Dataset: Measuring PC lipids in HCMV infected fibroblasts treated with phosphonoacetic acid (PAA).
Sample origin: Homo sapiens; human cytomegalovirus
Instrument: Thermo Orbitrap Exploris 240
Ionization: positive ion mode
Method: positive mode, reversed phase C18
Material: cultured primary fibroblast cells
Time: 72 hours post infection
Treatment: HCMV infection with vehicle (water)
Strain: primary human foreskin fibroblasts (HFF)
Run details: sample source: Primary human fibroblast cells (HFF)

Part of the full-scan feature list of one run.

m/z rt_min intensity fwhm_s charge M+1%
549.241 21.88 7.4e4 10 - -
578.338 21.88 7.0e4 14 - -
652.411 21.90 4.4e5 6 1 35
696.438 21.90 3.2e5 7 1 36
724.432 21.90 1.2e5 5 - -
1008.609 21.90 1.2e5 6 - -
609.880 21.90 9.2e4 7 - -
587.366 21.90 9.1e4 6 - -
768.459 21.90 7.9e4 6 - -
423.327 21.90 7.1e4 9 - -
352.898 21.90 6.7e4 15 - -
571.429 21.91 8.5e4 4 - -
209.165 21.91 6.3e4 17 - -
1052.637 21.91 6.3e4 5 - -
651.866 21.93 6.7e4 14 - -
780.568 21.93 6.6e4 9 - -
740.464 21.94 2.9e5 8 1 29
784.490 21.94 1.7e5 8 1 59
579.361 21.94 8.2e4 6 2 86
379.249 21.94 6.7e4 10 - -
828.516 21.96 1.6e5 9 1 39
295.957 21.96 1.4e5 14 - -
401.262 21.96 9.4e4 7 - -
760.822 21.96 8.2e4 14 - -
675.419 21.96 7.1e4 6 2 48
283.263 21.96 6.9e4 21 - -
415.272 21.98 2.2e5 17 - -
445.288 21.98 1.6e5 6 - -
365.105 21.98 1.1e5 14 - -
467.301 21.99 1.7e5 11 2 41
624.847 21.99 1.2e5 14 - -
872.542 21.99 1.1e5 11 1 74
906.825 21.99 9.8e4 11 - -
582.862 21.99 9.6e4 19 - -
423.275 21.99 7.6e4 10 - -
960.594 21.99 7.1e4 12 1 47
226.951 22.01 2.7e5 13 - -
498.901 22.01 2.5e5 13 - -
770.851 22.01 1.7e5 12 - -
692.835 22.01 9.3e4 13 - -
